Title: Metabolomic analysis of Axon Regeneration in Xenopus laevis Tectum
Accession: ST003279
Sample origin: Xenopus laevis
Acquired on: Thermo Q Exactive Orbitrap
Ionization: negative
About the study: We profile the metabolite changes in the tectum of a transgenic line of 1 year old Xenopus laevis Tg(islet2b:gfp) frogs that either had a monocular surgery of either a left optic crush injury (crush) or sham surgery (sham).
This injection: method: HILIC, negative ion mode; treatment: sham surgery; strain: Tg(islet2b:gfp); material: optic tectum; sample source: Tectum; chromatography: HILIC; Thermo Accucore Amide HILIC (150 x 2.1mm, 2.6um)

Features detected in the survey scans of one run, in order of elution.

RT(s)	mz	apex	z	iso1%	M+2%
311	186.883	1.1e5	-	-	-
311	172.093	9.3e4	-	-	-
311	246.125	9.2e4	-	-	-
311	212.979	8.8e4	-	-	-
311	169.874	7.7e4	-	-	-
311	244.986	7.3e4	-	-	-
311	127.897	7.0e4	-	-	-
311	179.902	6.8e4	-	-	-
311	157.872	6.5e4	-	-	-
311	126.935	6.2e4	-	-	-
311	182.022	5.8e4	-	-	-
311	194.915	5.2e4	-	-	-
311	224.078	5.1e4	-	-	-
311	165.001	5.1e4	-	-	-
311	172.027	4.9e4	-	-	-
311	421.228	4.5e4	-	-	-
311	157.871	4.1e4	-	-	-
311	183.848	4.1e4	-	-	-
311	221.801	3.8e4	-	-	-
311	172.148	3.8e4	-	-	-
311	162.902	3.6e4	-	-	-
311	112.895	3.6e4	-	-	-
311	264.862	3.6e4	-	-	-
311	274.891	3.6e4	-	-	-
311	120.928	3.5e4	-	-	-
311	223.799	3.4e4	-	-	-
311	345.184	3.4e4	-	-	-
311	178.904	3.0e4	-	-	-
311	287.152	3.0e4	-	-	-
311	299.974	2.6e4	-	-	-
311	248.887	2.5e4	-	-	-
311	142.981	2.3e4	-	-	-
311	159.869	2.3e4	-	-	-
311	196.912	2.3e4	-	-	-
311	194.989	2.1e4	-	-	-
311	172.077	1.9e4	-	-	-
311	218.089	1.8e4	-	-	-
311	184.019	1.8e4	-	-	-
311	276.018	1.7e4	-	-	-
311	265.148	1.5e4	-	-	-
312	135.970	8.7e4	-	-	-
312	196.947	6.8e4	-	-	-
312	244.096	5.2e4	-	-	-
312	256.060	2.7e4	-	-	-
314	144.923	1.3e5	-	-	-
316	263.958	7.6e3	-	-	-
318	157.872	7.5e4	-	-	-
318	224.077	2.8e4	-	-	-
318	142.896	2.5e4	-	-	-
318	225.796	2.0e4	-	-	-
318	128.932	1.8e4	-	-	-
318	119.993	1.3e4	-	-	-
318	285.036	1.0e4	-	-	-
318	113.023	9.6e3	-	-	-
318	194.067	9.4e3	-	-	-
318	280.043	7.7e3	-	-	-
318	278.822	7.4e3	-	-	-
318	176.056	6.4e3	-	-	-
318	174.964	5.5e3	-	-	-
319	148.007	1.5e5	-	-	-
319	254.125	1.3e5	1	6	-
319	108.901	1.2e5	-	-	-
319	282.038	1.2e5	-	-	-
319	212.921	1.2e5	-	-	-
319	125.898	1.2e5	-	-	-
319	192.051	9.4e4	-	-	-
319	244.096	8.2e4	-	-	-
319	156.056	8.2e4	-	-	-
319	126.880	8.1e4	-	-	-
319	256.050	7.2e4	-	-	-
319	102.956	7.1e4	-	-	-
319	217.030	7.0e4	-	-	-
319	232.109	6.8e4	1	15	-
319	260.141	6.7e4	1	19	-
319	206.013	6.7e4	-	-	-
319	129.962	6.2e4	-	-	-
319	250.112	6.1e4	-	-	-
319	264.136	5.9e4	-	-	-
319	202.892	5.3e4	-	-	-
319	246.125	5.0e4	-	-	-
319	266.089	4.9e4	-	-	-
319	221.800	4.8e4	-	-	-
319	135.970	4.8e4	-	-	-
319	391.189	4.6e4	-	-	-
319	296.883	4.6e4	-	-	-
319	127.896	4.5e4	-	-	-
319	179.902	4.5e4	-	-	-
319	120.928	4.2e4	-	-	-
319	140.985	4.1e4	-	-	-
319	223.798	4.0e4	-	-	-
319	321.211	3.8e4	-	-	-
319	214.919	3.5e4	-	-	-
319	104.953	3.4e4	-	-	-
319	138.019	3.2e4	-	-	-
319	276.018	3.2e4	-	-	-
319	126.935	3.1e4	-	-	-
319	181.899	3.1e4	-	-	-
319	142.981	3.1e4	-	-	-
319	238.093	2.9e4	-	-	-
319	274.006	2.7e4	-	-	-
